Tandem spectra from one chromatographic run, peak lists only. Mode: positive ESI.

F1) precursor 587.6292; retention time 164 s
112.0495 100
112.0716 30
128.0881 18
128.1264 16
136.0612 95
137.0648 25
140.0702 15
145.0470 15
152.0577 25
155.0769 15
189.0864 15
212.0976 16
216.0848 49
217.1034 17
227.0684 27
242.1123 19
244.1300 18
252.1350 24
286.1378 15
290.0541 15
348.1739 15
395.6816 15
401.9975 16
412.0832 16
425.0890 15
443.0034 15
453.4231 19
512.1808 15

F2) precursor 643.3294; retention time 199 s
86.0962 41
116.0735 16
130.1030 13
159.0993 15
168.1170 13
180.1206 16
201.0961 13
204.1094 13
209.1698 15
229.1553 100
230.1592 37
240.1340 14
245.0692 18
269.1363 14
286.1412 20
342.1378 13
352.1692 13
358.1931 17
369.1690 17
371.1926 17
387.1937 14
415.1791 41
416.1810 15
430.2897 14
455.2181 21
530.2457 18
597.7466 14
643.3304 33

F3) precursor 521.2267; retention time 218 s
119.0483 15
120.0126 16
129.1002 23
132.0994 18
136.0766 100
148.0840 27
169.0989 14
173.0024 14
173.0573 19
173.1096 14
201.1241 13
203.1013 14
216.0356 14
229.1545 14
233.1498 16
279.0977 18
279.1442 14
291.1028 15
313.9417 14
333.2089 15
337.1063 15
344.2128 14
350.1909 16
390.1221 15
398.2281 17
404.2165 23
456.1106 15
475.2193 14

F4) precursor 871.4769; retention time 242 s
143.1191 11
173.1253 11
183.1503 12
213.0867 26
231.1862 11
283.1236 11
316.1467 13
326.1740 24
347.1620 12
401.2365 21
411.2324 13
429.2320 14
439.2499 20
443.2555 51
443.3129 14
481.2397 12
488.2991 14
545.1666 11
562.8704 13
641.3175 16
650.8373 14
706.9005 12
709.4025 12
724.2775 11
736.3695 13
754.3915 14
805.5308 12
871.4761 100

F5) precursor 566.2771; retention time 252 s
134.1009 14
136.0762 14
157.1968 17
158.0853 15
174.0945 13
215.0668 14
226.1105 15
237.1093 15
237.1491 15
243.1496 14
302.1483 100
303.1545 15
307.1880 14
322.1826 13
338.9813 14
396.1607 13
402.1969 21
469.2411 14
470.1975 16
493.7701 12
497.7224 12
503.3214 13
523.8397 14
525.2418 14
530.3154 12
532.1021 15
544.2483 12
549.2657 14

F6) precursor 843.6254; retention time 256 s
116.0713 35
230.0732 26
249.1121 30
338.2642 40
397.1736 28
399.2204 24
410.8738 25
482.1690 33
488.2901 25
511.7670 31
528.6456 25
544.6887 34
550.2886 31
558.8785 36
584.9414 28
600.8263 33
625.9872 29
664.7194 30
668.8719 26
678.3054 30
681.6614 31
688.5448 29
714.3775 30
762.5547 31
796.0583 37
812.0490 35
839.3682 26
843.6366 100

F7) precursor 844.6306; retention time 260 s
171.0964 58
201.1183 61
248.1404 65
259.1280 59
319.2433 66
321.2567 58
362.8652 53
373.0265 69
386.6589 82
482.4439 84
578.2874 74
616.9237 73
617.8127 85
621.9452 70
637.2773 57
663.8481 71
671.5940 60
695.5046 61
718.6605 54
755.0037 59
831.4508 80
833.6762 72
834.0206 58
834.6005 64
836.5484 100
841.3675 61
842.3942 80
844.6265 100

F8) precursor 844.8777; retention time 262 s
244.1331 15
288.1359 12
367.2100 11
431.2463 12
484.9972 18
510.2841 16
540.1286 11
562.5687 15
587.9836 13
622.7928 12
646.2206 12
682.8555 11
705.2842 10
765.2466 14
802.3746 14
823.0410 12
835.0200 12
837.9059 12
839.6186 13
840.4511 13
842.3077 16
842.3943 20
842.8328 18
843.1293 27
843.2229 15
843.2657 14
843.3772 100
844.8666 12

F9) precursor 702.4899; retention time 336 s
119.0845 11
137.0774 9
159.1091 9
268.0576 8
286.2710 10
286.3201 11
288.2910 100
289.2867 12
290.2959 8
303.2232 10
352.1912 10
358.8664 8
376.8949 10
389.1960 12
417.1591 10
436.5172 9
437.1848 8
438.1914 10
439.2417 9
441.3021 8
444.2551 8
468.8104 10
471.1158 8
472.1303 8
521.1768 9
545.3708 9
564.7570 9
700.3683 11

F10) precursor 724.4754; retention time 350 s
119.0867 10
184.0752 10
239.1614 7
270.9784 7
277.2114 8
280.9005 8
302.0982 9
308.2410 8
351.2481 10
377.0031 7
423.0096 7
437.1918 100
438.2020 22
441.9330 7
457.2108 7
473.1459 8
494.1942 8
496.3042 8
497.9441 7
550.2281 8
576.9213 8
579.8135 7
590.4156 7
604.1735 7
633.0344 8
654.0464 9
692.2899 7
709.1010 8

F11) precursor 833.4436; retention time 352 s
164.9207 7
176.8592 10
184.0757 13
204.1007 9
249.1059 6
281.1371 8
288.2879 6
301.1351 6
323.1801 7
328.8545 7
367.1530 7
426.2415 9
437.1944 100
437.2646 8
438.1985 39
439.2025 24
445.2068 6
452.2599 6
456.1786 6
504.8878 6
537.1439 6
576.2292 8
591.4546 8
645.0692 6
684.0457 7
705.2792 6
821.7643 6
831.7207 9

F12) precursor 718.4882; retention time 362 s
86.0961 5
128.0768 5
143.1024 4
164.9198 3
184.0732 6
199.1696 3
255.1628 4
282.2803 3
282.3382 4
302.2191 4
304.2845 100
304.3326 6
305.2885 17
306.2870 7
306.3731 4
358.2002 4
366.9015 3
370.8874 4
388.2750 4
427.1159 4
428.8266 3
437.1931 15
450.1485 4
458.1675 4
487.1446 4
586.2883 4
622.4462 3
627.7291 4

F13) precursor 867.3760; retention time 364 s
159.0264 9
179.1426 9
204.0807 8
205.0843 8
235.0780 9
287.1178 9
304.2890 8
313.2762 8
328.8327 11
345.9593 9
361.2993 9
378.0844 10
421.0003 9
427.0953 9
437.1976 14
438.1946 11
445.2192 8
448.8378 13
453.1671 100
453.3170 9
454.1770 18
455.1814 12
513.7519 12
551.8190 9
607.0006 9
715.4721 9
722.6039 9
817.7629 10

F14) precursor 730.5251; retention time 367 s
129.1070 17
136.0762 11
152.0507 10
171.0470 11
184.0703 11
199.1731 11
201.1278 10
243.1062 10
247.2083 10
266.7542 10
301.2903 15
314.2799 14
316.2846 19
316.3198 100
317.3248 30
318.2992 19
319.3038 25
321.2390 12
322.9229 11
335.0438 11
337.2779 17
362.9638 13
437.1916 61
453.1607 13
460.2079 12
547.4758 10
570.2563 11
670.1578 12

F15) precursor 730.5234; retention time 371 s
130.0597 7
218.2766 7
238.1174 6
272.9617 6
281.1371 12
312.1059 6
314.1637 7
314.3293 6
316.3219 100
317.3273 18
318.3003 10
319.2719 10
321.2569 6
322.0483 6
339.1570 6
339.2888 6
346.2775 8
389.1609 6
415.2071 10
416.2868 7
421.1393 6
425.2285 6
437.1915 31
438.1945 21
438.7587 7
439.2110 6
504.7672 6
507.0833 8

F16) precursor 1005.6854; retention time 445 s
104.1057 5
184.0715 7
341.3003 3
385.7568 4
464.3023 3
482.3242 6
483.3201 5
504.3135 7
506.3582 7
520.2724 4
521.3448 3
524.3702 100
524.4290 5
525.3754 34
526.2839 16
526.3793 12
527.2875 6
528.2938 3
546.3488 4

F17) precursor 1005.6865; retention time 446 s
104.1071 5
184.0705 5
184.8760 3
279.1839 4
301.1763 4
337.2668 3
343.3170 4
351.2554 4
355.3466 4
464.3193 4
482.3283 9
504.2985 8
520.2709 5
523.4253 3
524.3699 100
524.4855 5
525.3734 43
526.2396 4
526.2880 16
526.3831 7
546.3490 9
547.3500 3
583.2886 4
605.3073 3
631.6445 4
662.6349 4
731.2883 3
932.4980 4

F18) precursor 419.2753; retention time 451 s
86.0924 8
91.0571 9
104.0228 7
104.1100 8
110.0938 10
132.0987 9
135.0808 8
141.1001 10
159.0915 10
188.9277 7
192.9735 8
239.1551 8
243.1401 9
254.0747 8
259.1344 7
265.2692 8
267.1081 8
288.2033 9
293.1361 15
294.1354 10
309.1628 12
319.0621 10
322.1587 7
353.2662 7
374.2060 9
383.3280 7
417.3010 9
419.2765 100

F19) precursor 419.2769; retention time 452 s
93.0693 13
95.0860 12
106.0888 11
107.0903 12
125.0008 14
138.0660 12
139.0745 11
142.0639 11
158.0803 14
160.0533 12
177.0946 13
177.1270 13
184.0697 11
189.0809 13
196.1096 13
203.1079 11
206.9961 11
209.1150 11
240.1522 13
243.2053 12
247.2239 12
262.1254 11
279.1937 11
296.1472 12
308.2339 13
329.2042 11
339.2081 15
419.2776 100

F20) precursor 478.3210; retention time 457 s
86.0924 6
121.0295 6
131.0931 7
149.0313 6
153.0647 6
164.1201 7
183.0964 6
184.0728 5
185.0787 6
196.1123 5
206.1332 6
224.0229 5
236.1368 6
237.1030 7
264.2633 8
301.7423 7
313.2094 5
329.2192 5
382.2702 6
400.3053 6
412.0147 5
423.2981 5
434.2597 17
436.2638 5
449.2883 13
464.0750 6
475.2971 7
478.3209 100

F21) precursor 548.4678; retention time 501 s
88.0809 9
102.0932 10
119.0841 22
125.0690 8
142.1340 8
175.9880 7
189.0509 8
207.7576 8
210.1742 7
219.1757 75
220.1782 17
237.1736 9
250.1895 9
256.2595 7
270.2791 100
271.2805 28
272.2827 12
279.2240 8
288.2958 14
293.2006 7
305.2099 13
319.1689 9
352.2100 7
385.2299 9
443.2169 7
474.4094 7
533.5750 8
548.4663 93

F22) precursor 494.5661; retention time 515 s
98.0611 5
98.9805 6
118.0845 11
133.0866 6
138.0917 5
153.0943 5
154.0081 6
155.0138 6
158.0628 7
184.0727 8
187.1452 6
195.1060 6
216.1874 6
228.1807 6
271.3156 5
274.8336 7
283.1673 6
291.1334 6
299.1893 6
302.9419 5
312.2359 6
331.1294 5
351.2184 6
381.2529 5
382.2433 6
474.7905 7
478.9308 5
494.5654 100

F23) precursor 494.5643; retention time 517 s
95.0880 11
118.0867 9
124.9401 9
149.0993 9
176.9941 9
180.0217 9
180.1418 9
184.0717 23
187.1235 9
207.0362 13
220.1779 8
232.2130 10
243.2866 11
246.0502 8
266.0244 11
268.1294 8
268.2466 15
271.1159 10
274.1848 9
277.2214 8
279.2572 10
288.1361 12
296.3047 8
349.6704 9
435.2350 10
475.3451 12
492.3781 9
494.5647 100

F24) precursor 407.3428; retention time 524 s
77.0354 5
82.0664 6
87.0840 5
93.0713 5
97.0675 5
124.0884 6
125.0046 7
142.1009 5
149.0970 6
152.1219 6
165.1711 4
182.0858 16
183.0868 7
184.0724 18
194.1882 5
195.0904 7
196.0931 4
223.2265 4
235.1454 5
264.2687 14
310.1287 6
339.2853 4
346.3480 4
361.2771 5
389.3767 4
396.9403 4
405.3046 11
407.3418 100

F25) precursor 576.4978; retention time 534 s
87.0412 10
102.0876 9
138.0578 11
140.0678 10
148.0863 9
184.0741 26
202.9038 11
205.1868 11
213.1382 12
219.1729 49
220.1786 20
223.1348 12
253.0618 11
261.1413 9
264.2665 10
265.1073 10
296.2668 10
298.3076 100
299.3129 30
309.1907 9
316.3233 24
405.2359 9
409.4323 9
439.3771 12
453.2026 13
472.3330 9
536.7059 10
576.4966 83

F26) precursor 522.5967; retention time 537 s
82.0681 12
95.0821 9
105.0696 10
113.0712 10
118.0693 11
121.0667 16
123.1159 9
131.0021 10
133.9972 10
140.0725 9
155.0112 11
165.1122 11
184.0694 10
216.1174 10
217.1941 9
237.1091 9
264.2683 14
265.2822 9
273.2572 9
283.2640 11
293.1411 9
298.3109 9
323.3336 11
363.3273 9
371.2779 10
461.4111 9
491.5260 9
522.5957 100

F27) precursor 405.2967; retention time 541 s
97.0635 43
101.0678 43
112.0757 49
123.0805 74
125.0800 44
135.1154 50
138.1312 53
150.0960 54
151.1205 48
171.1145 50
173.0780 43
175.1478 44
181.9871 43
184.0703 74
205.9362 53
213.1613 53
231.2262 47
237.1120 43
249.1878 58
251.0545 42
264.2703 47
264.3084 56
332.3020 44
334.1707 58
357.2750 52
386.3773 66
403.3130 50
405.3003 100

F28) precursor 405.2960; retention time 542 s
107.0853 52
121.0295 44
123.0939 45
135.0416 35
136.0877 43
140.1408 41
171.0704 34
182.0817 47
184.0418 43
184.0753 86
192.1077 37
195.1059 34
196.2042 34
249.2470 40
264.2679 100
271.1682 36
279.2504 46
291.1807 33
305.2330 33
310.3454 40
318.1433 34
319.1617 42
348.3148 34
349.3120 39
359.2872 50
403.3153 42
403.4035 34
405.2982 81

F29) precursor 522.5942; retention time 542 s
95.0860 9
97.0989 9
102.0917 8
104.1040 8
179.1240 9
184.0719 14
203.1475 8
254.2475 8
263.9145 11
264.2704 15
268.3075 8
270.2749 8
270.3123 12
284.1380 8
286.3066 8
311.2740 9
324.1062 8
325.2416 9
339.2923 8
347.2694 7
352.1986 7
405.2357 8
425.3907 13
477.2623 9
477.3362 14
492.3000 9
492.4500 8
522.5965 100

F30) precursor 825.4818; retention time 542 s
104.1040 10
112.0379 5
152.1095 5
179.1240 5
183.9420 5
184.0735 100
185.0765 9
195.0865 5
203.1305 5
206.0587 9
254.7247 8
281.0904 5
285.6982 5
305.9834 40
306.9828 24
308.9951 5
472.3203 5
641.6053 6
645.4922 7
667.4879 7
723.5768 5
725.5526 6
726.5822 6
769.4773 6
783.5504 5
822.6461 10
823.6968 7
825.4747 18

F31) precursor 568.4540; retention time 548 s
107.0717 12
109.1157 11
118.0866 11
140.0584 13
167.1057 11
169.0864 10
177.1685 13
184.0733 23
197.0836 23
206.1418 13
221.1492 11
238.1417 11
247.2331 10
263.2367 11
265.2700 12
283.2808 14
284.2895 10
286.3117 25
291.2383 13
297.1742 24
298.3089 100
299.3152 14
327.2953 11
443.3965 10
508.5497 12
526.5633 11
565.3110 10
568.4530 62

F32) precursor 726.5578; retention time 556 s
123.0917 9
124.1215 9
125.0000 10
146.9819 24
151.1451 10
184.0729 45
185.1004 9
187.1479 10
207.1305 10
286.3033 10
325.2918 10
337.2887 12
339.2859 37
361.2633 11
363.2440 11
367.1452 10
389.2940 11
467.4814 10
483.5361 13
507.4054 11
520.5053 32
542.4889 88
543.4930 30
589.5464 13
666.4837 100
667.4879 22
668.4889 11
726.5568 26

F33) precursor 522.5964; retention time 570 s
95.0982 5
101.0619 5
102.0877 5
119.0824 4
124.1105 7
163.0878 4
166.0996 4
184.0735 10
191.0897 6
212.1615 5
255.2326 5
256.2594 7
257.2213 5
263.2562 4
270.2767 10
270.3114 12
282.3108 4
283.2618 9
338.3849 5
377.9028 4
381.3374 12
393.2496 5
393.7464 4
435.9235 4
466.5149 4
507.5414 4
520.5795 5
522.5971 100

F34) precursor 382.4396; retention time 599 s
69.0336 12
81.0718 12
96.0869 12
97.1009 11
113.0967 11
125.0023 11
126.0022 12
137.1333 10
149.0799 10
149.1344 12
163.1488 15
177.1608 10
184.0746 11
185.1357 12
201.1692 11
207.2136 10
220.2103 12
239.1282 11
254.2841 12
272.3185 12
279.2406 12
298.0935 12
310.3666 13
312.1165 11
324.3892 11
371.0828 11
380.2949 12
382.4419 100

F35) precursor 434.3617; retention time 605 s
87.1117 51
113.0585 58
120.0909 100
121.0646 52
123.1026 47
124.0896 66
133.1082 47
136.0900 58
151.0937 55
165.0943 49
165.1121 57
169.0743 46
170.0968 54
170.1357 47
181.1328 50
185.0949 50
211.1665 49
261.2313 51
289.2504 57
302.2639 62
321.2816 48
331.2959 46
349.1796 46
374.4060 55
380.3372 53
432.1807 50
432.3522 62
434.3578 56

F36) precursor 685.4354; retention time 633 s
85.1003 4
101.0720 5
160.1717 4
179.1215 6
184.0728 6
225.8836 4
226.2123 4
229.1939 5
247.1397 4
264.2891 4
277.1852 7
300.0945 4
398.3436 4
471.1811 4
483.4275 4
495.2690 5
497.2705 8
528.3035 4
553.3295 6
555.5007 4
608.4013 7
637.4639 4
665.5009 5
666.6484 4
683.4538 5
683.6221 6
683.6824 4
685.4363 100

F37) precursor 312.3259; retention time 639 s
95.0820 12
96.0809 11
107.0876 11
108.0592 10
122.0967 10
123.0827 13
131.0862 15
135.0900 12
144.1385 10
145.0660 12
152.1461 10
160.1235 10
173.1355 9
184.1225 14
186.1022 11
189.1097 10
201.0900 11
210.1335 9
213.1148 10
227.0916 9
254.1537 12
255.1339 21
269.1783 14
271.1744 13
295.3230 11
296.1434 11
310.1665 9
312.3267 100

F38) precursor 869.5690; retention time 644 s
107.0492 3
131.0978 4
149.0825 4
150.0663 5
151.1208 3
165.1118 14
166.0996 4
166.1090 4
184.0732 5
195.0978 3
204.0966 4
204.1247 5
205.1074 9
206.1337 5
207.0334 3
207.1239 100
208.1113 16
209.1033 22
210.0929 3
210.1270 4
213.1109 4
290.1168 3
505.5403 4
684.5608 3

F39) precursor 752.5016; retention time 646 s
107.0863 8
125.0018 14
137.1305 11
166.1023 7
179.1827 7
184.0730 73
185.0810 11
264.2669 9
320.3385 8
337.2732 8
339.2890 11
361.2706 13
392.2872 7
495.2626 26
496.2630 10
551.3287 56
552.3331 13
607.3908 100
608.3943 29
608.4504 9
609.3965 8
612.5468 8
614.5224 8
663.4533 69
664.4563 22
709.4980 9
714.4153 7
749.6823 8

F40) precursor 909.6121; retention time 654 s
124.0864 26
125.0829 5
191.0814 4
206.1389 5
226.8762 6
243.0979 5
244.0522 5
244.1251 9
245.0968 7
245.1766 5
245.2648 5
246.2412 5
247.0112 4
247.1655 100
247.2042 14
248.1090 5
248.1671 16
249.1377 12
283.0148 8
336.0413 4
674.4507 4
686.4336 8
735.4688 5
780.5483 4
836.7208 4
895.7607 5
906.6990 4
907.7527 5

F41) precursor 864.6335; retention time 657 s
165.1138 31
184.0738 36
197.2412 20
198.0848 28
198.1204 20
199.1433 20
200.1609 37
200.2368 20
201.1091 20
201.1398 25
202.1262 32
202.1739 19
204.0980 33
204.1263 32
207.1238 68
264.2662 48
284.2997 23
464.3573 20
520.5051 44
522.5252 100
523.5261 52
524.5260 37
539.5599 20
540.5347 84
541.5380 43
542.5549 19
607.3992 28
663.4641 21

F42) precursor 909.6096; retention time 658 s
124.0876 32
125.0889 5
132.0415 5
175.0765 5
184.0713 5
221.0929 5
243.0910 6
244.0925 5
244.1236 12
244.2820 5
245.0949 7
245.1385 9
246.1341 5
246.1741 5
246.1801 5
247.1662 100
247.2450 6
248.0964 6
248.1730 10
249.1324 13
249.1997 6
311.2352 7
355.0579 5
663.4360 5
664.4625 5
685.4267 9
890.5147 5
906.6865 6

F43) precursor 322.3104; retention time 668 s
84.0809 12
91.0522 18
97.0501 10
110.0633 12
110.0812 14
124.0781 9
128.0632 10
131.0338 9
131.0816 9
135.1246 12
139.1165 10
154.9319 8
158.0651 10
163.0851 8
166.0303 11
169.0561 11
207.0559 8
213.1207 10
247.1704 9
250.2206 9
254.1062 8
264.2082 8
265.1201 9
268.7999 11
310.2015 8
316.0828 8
320.2944 10
322.3100 100

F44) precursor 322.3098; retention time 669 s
75.9261 5
85.0992 11
97.0527 13
105.0715 8
110.0624 14
124.0749 6
131.0816 7
132.0529 7
137.0028 6
138.1289 8
143.0642 8
150.1008 7
167.0744 7
192.1103 6
207.0101 7
208.1711 7
213.0958 7
222.1552 7
223.1162 9
240.1242 6
262.0929 6
275.2304 6
279.0907 7
302.2188 6
306.2719 6
320.1600 6
320.3130 7
322.3099 100

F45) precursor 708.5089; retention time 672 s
95.0821 11
109.1032 12
113.1346 10
123.0894 11
150.0717 11
160.0985 11
161.0834 13
184.0731 100
185.0733 10
186.0787 10
229.1454 11
282.2880 12
327.2916 10
351.2404 11
377.2112 12
379.2447 12
495.2628 31
496.2726 11
551.3293 46
552.3226 35
567.5724 10
607.3949 58
608.3914 31
663.4601 51
664.4600 33
665.4743 13
706.4741 11
708.5126 12

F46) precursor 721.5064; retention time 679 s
120.9653 12
124.0861 9
135.1202 8
174.1442 9
184.0735 100
190.9854 8
201.1638 8
350.2802 8
352.3293 9
361.3448 9
476.3944 10
495.2640 12
538.5167 12
551.3376 10
552.3295 15
556.5235 9
559.5095 8
579.5378 16
585.5373 12
605.5615 12
606.5406 8
608.4025 11
663.4475 21
664.4530 8
685.4486 14
718.8217 21
719.8142 12
721.5071 8

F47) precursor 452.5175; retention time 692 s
86.0943 7
95.0831 7
101.0720 7
107.0862 9
120.0867 7
129.0686 8
130.1572 9
132.1034 10
196.0373 10
197.1019 8
212.1355 8
212.2310 7
214.2542 8
228.2339 8
235.2397 7
242.2750 7
249.1404 7
254.3158 7
273.9973 7
306.2898 8
338.3887 7
389.4158 7
392.0405 8
410.3785 7
437.4482 8
437.4905 7
448.2697 8
452.5180 100

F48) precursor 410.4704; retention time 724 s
81.0718 12
86.1055 10
95.0881 10
97.1010 12
112.0738 10
112.1096 10
116.0521 17
137.1311 15
158.1590 14
168.0706 10
172.1669 9
173.1307 9
183.1155 9
184.0744 9
186.2217 11
205.1558 14
228.2272 10
239.2477 11
255.0551 11
263.2049 10
265.2708 10
280.3048 14
295.1768 9
317.2933 11
353.1435 9
384.2516 10
408.3527 11
410.4675 100

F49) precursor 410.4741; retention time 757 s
86.0982 8
99.1172 8
107.0864 9
124.0869 8
125.0737 9
126.0560 10
130.1574 9
135.1205 8
144.0794 9
149.0171 10
155.1427 9
158.1528 17
186.2221 14
190.9857 8
214.2543 16
217.1038 10
219.0941 9
231.1362 8
238.1423 13
240.2636 8
242.1870 8
263.2442 8
271.1393 9
303.8911 9
312.2013 8
322.3522 8
371.1792 13
410.4744 100

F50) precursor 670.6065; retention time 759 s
124.0841 15
125.0579 12
181.0529 13
189.1167 14
275.2725 12
282.2686 11
283.2696 22
284.3295 11
291.2423 11
300.1808 11
311.2912 12
320.3352 11
324.2643 11
325.2852 18
336.3627 13
338.2721 13
344.3461 11
365.1756 18
370.3446 11
392.3166 11
422.8222 19
544.4067 14
625.5955 12
667.4036 14
667.6031 15
667.6682 13
668.4101 14
670.6110 100

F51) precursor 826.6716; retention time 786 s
124.9977 10
139.8795 10
146.9780 9
166.0994 10
167.1720 9
184.0750 100
185.0749 12
252.2643 15
264.2651 41
265.2702 18
319.1577 9
350.2349 9
408.3949 9
421.3344 9
549.4767 11
550.4930 11
616.6106 9
619.6068 9
628.6009 38
642.5839 12
646.6174 26
647.6134 15
766.5467 10
767.5954 13
808.6718 9
808.6951 19
822.6379 10
823.6562 22

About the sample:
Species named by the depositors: Pseudomonas aeruginosa group
Instrument: maXis
Setting: pH 8.5
Material: sputum culture in artificial CF medium
Health: cystic fibrosis
Title: WinCF pH Experiments
